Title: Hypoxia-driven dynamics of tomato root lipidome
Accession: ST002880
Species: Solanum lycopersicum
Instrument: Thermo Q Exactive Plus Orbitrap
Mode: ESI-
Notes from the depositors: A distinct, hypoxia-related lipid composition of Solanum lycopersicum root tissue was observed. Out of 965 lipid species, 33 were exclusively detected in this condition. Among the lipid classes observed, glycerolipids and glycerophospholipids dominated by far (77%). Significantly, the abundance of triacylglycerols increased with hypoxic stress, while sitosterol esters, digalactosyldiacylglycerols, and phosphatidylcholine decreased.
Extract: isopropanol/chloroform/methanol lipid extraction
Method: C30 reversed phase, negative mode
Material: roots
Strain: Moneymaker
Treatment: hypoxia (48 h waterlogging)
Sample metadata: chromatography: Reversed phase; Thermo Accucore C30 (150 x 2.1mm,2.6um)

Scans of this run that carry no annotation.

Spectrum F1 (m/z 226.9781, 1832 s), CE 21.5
# mass	Height
68.9942	74
112.9842	999

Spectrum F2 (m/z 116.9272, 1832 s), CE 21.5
# mass	Height
71.0485	6
73.0279	50
99.0071	6
99.9243	106
100.9243	12
116.9271	999

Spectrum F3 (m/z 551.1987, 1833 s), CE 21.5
# mass	Height
68.9942	93
112.9842	999

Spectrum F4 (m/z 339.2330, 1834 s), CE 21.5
# mass	Height
163.1116	36
339.2329	999

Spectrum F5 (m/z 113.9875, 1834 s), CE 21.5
# mass	Height
57.0330	36
59.0486	45
68.9942	999
69.9976	856
113.9875	178

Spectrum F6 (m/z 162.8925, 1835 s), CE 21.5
# mass	Height
101.9227	23
118.9912	55
119.0494	80
135.0071	23
162.8925	999

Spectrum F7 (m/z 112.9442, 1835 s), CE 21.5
# mass	Height
68.9942	999

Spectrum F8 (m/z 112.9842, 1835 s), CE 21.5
# mass	Height
68.9942	999
112.9842	105

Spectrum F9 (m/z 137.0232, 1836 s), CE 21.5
# mass	Height
93.0331	999
93.0445	167
108.0204	176
137.0234	911

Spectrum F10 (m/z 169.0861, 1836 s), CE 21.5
# mass	Height
71.0485	68
97.0640	61
118.9997	32
125.0594	85
125.0958	999
126.0993	55
169.0859	412

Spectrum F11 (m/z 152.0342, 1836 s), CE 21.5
# mass	Height
74.0515	28
78.9573	40
108.0440	59
109.0642	42
152.0342	999

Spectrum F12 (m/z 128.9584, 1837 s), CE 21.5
# mass	Height
83.9316	168
85.0279	999
101.0231	431

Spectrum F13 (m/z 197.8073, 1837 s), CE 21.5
# mass	Height
61.9868	10
101.9794	9
103.9751	40
112.9841	30
160.8410	97
162.8380	263
197.8073	999

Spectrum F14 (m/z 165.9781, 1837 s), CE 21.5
# mass	Height
57.9743	7
122.0310	5
134.0060	11
165.9780	999

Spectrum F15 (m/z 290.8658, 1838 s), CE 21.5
# mass	Height
164.8881	116
258.8756	999
290.8659	31

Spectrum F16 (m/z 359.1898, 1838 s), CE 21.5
# mass	Height
50.9745	176
69.9313	174
112.9840	364
205.2291	189
233.1657	999
267.8379	168
268.8063	192
295.1810	509

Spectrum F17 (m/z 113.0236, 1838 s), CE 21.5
# mass	Height
68.9942	999

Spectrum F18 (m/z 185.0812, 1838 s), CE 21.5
# mass	Height
66.8890	55
123.0802	100
125.0958	375
128.0096	53
140.8988	589
141.0539	60
141.0910	999
156.8937	811
185.0809	673

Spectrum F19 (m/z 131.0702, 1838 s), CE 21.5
# mass	Height
85.0644	482
87.0437	999
99.9246	184
108.0032	131
113.9247	290
131.0699	791

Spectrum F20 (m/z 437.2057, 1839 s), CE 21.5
# mass	Height
68.9942	90
112.9842	999

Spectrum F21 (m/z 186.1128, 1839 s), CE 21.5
# mass	Height
97.0639	27
112.9836	19
125.0958	605
142.0941	21
142.8971	89
158.8920	101
186.1126	999

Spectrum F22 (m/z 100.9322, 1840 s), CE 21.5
# mass	Height
96.8696	20
100.9321	999

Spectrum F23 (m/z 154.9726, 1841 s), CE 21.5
# mass	Height
58.9899	90
60.9856	240
68.9942	180
111.0802	45
112.9842	999

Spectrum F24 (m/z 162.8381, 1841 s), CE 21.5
# mass	Height
52.8993	18
118.9912	54
119.0488	102
162.8382	999

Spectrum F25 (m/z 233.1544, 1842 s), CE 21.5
# mass	Height
83.0486	13
112.9842	101
120.0802	14
137.0029	27
138.9987	304
144.9504	10
157.8842	23
158.8927	21
158.9308	17
159.0651	28
159.8925	31
188.9420	64
200.8653	40
200.9397	94
201.8637	23
201.8806	11
201.9398	87
233.1517	999

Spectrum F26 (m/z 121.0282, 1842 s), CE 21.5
# mass	Height
61.9867	21
74.8967	19
94.0286	48
121.0282	999

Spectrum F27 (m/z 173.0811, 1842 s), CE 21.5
# mass	Height
59.0122	53
76.9575	29
78.9530	38
111.0802	536
112.9841	73
127.1114	36
129.0543	52
129.0906	57
129.8780	47
173.0810	999

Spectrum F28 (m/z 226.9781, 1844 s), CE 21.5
# mass	Height
68.9942	74
112.9842	999

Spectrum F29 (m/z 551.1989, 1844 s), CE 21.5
# mass	Height
68.9942	115
112.9842	999

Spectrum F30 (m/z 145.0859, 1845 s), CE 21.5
# mass	Height
78.0917	40
83.0486	322
99.0802	197
99.9246	47
100.9321	378
101.0593	411
101.9323	51
108.0214	30
115.9193	999
116.9195	117
145.0858	274

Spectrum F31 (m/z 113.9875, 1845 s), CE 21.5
# mass	Height
57.0330	34
59.0488	76
68.9943	999
69.9976	918
113.9877	195

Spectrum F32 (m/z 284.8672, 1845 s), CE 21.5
# mass	Height
112.9840	74
158.8891	101
252.8771	999

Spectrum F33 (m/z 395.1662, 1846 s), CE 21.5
# mass	Height
63.0960	677
66.9032	733
174.1683	715
233.1657	979
317.8333	825
359.1892	999

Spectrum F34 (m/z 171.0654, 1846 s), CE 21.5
# mass	Height
68.9943	142
74.9603	268
76.9559	576
81.9111	54
99.0801	63
102.9554	72
109.0643	119
111.0802	81
112.9842	999
120.8347	56
127.0751	991
127.1116	97
148.0523	54
171.0652	419

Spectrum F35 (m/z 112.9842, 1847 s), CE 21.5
# mass	Height
68.9942	999
112.9842	92

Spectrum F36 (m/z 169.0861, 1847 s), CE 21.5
# mass	Height
71.0488	100
83.0486	39
91.9467	31
97.0280	34
97.0645	82
125.0597	120
125.0959	999
126.0991	42
134.8638	59
169.0862	466

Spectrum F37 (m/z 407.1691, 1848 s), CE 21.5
# mass	Height
68.9942	84
70.9217	90
70.9258	100
112.9843	999

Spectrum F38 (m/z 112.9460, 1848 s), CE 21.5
# mass	Height
68.9942	999

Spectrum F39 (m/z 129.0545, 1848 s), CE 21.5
# mass	Height
61.9867	392
71.0778	834
85.0281	999
101.0227	378

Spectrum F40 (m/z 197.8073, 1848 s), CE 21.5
# mass	Height
61.9869	12
101.9795	12
103.9751	48
112.9842	33
160.8410	99
162.8381	251
197.8073	999

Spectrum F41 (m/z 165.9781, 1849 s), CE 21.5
# mass	Height
122.0315	8
134.0059	13
163.1677	5
165.9781	999

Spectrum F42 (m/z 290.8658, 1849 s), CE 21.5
# mass	Height
164.8879	95
258.8758	999

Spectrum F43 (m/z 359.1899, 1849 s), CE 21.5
# mass	Height
70.9211	999
70.9246	277
112.9840	352
162.0343	161
233.1654	778
239.7361	163
295.1824	222

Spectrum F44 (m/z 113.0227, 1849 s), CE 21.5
# mass	Height
68.9942	999

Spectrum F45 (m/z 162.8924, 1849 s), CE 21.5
# mass	Height
118.9915	66
119.0487	93
162.8925	999

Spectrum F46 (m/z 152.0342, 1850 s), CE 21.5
# mass	Height
60.0085	23
66.0951	24
78.9575	34
80.9632	24
91.0856	24
108.0438	57
109.0280	37
116.9299	26
122.0364	32
152.0341	999

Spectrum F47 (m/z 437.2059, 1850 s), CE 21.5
# mass	Height
68.9942	93
112.9842	999

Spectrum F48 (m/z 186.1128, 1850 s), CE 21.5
# mass	Height
112.9844	18
125.0959	599
142.8970	88
158.8919	137
168.1019	20
186.1127	999

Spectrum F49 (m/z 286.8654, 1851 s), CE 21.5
# mass	Height
112.9842	105
160.8881	90
254.8754	999
255.8754	51
286.8685	31

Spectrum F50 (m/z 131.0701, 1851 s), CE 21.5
# mass	Height
69.9980	120
71.0785	348
71.0826	175
77.0169	120
85.0643	423
87.0437	999
110.8459	128
113.9250	363
131.0700	897

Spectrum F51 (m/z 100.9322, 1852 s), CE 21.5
# mass	Height
57.0330	27
100.9322	999
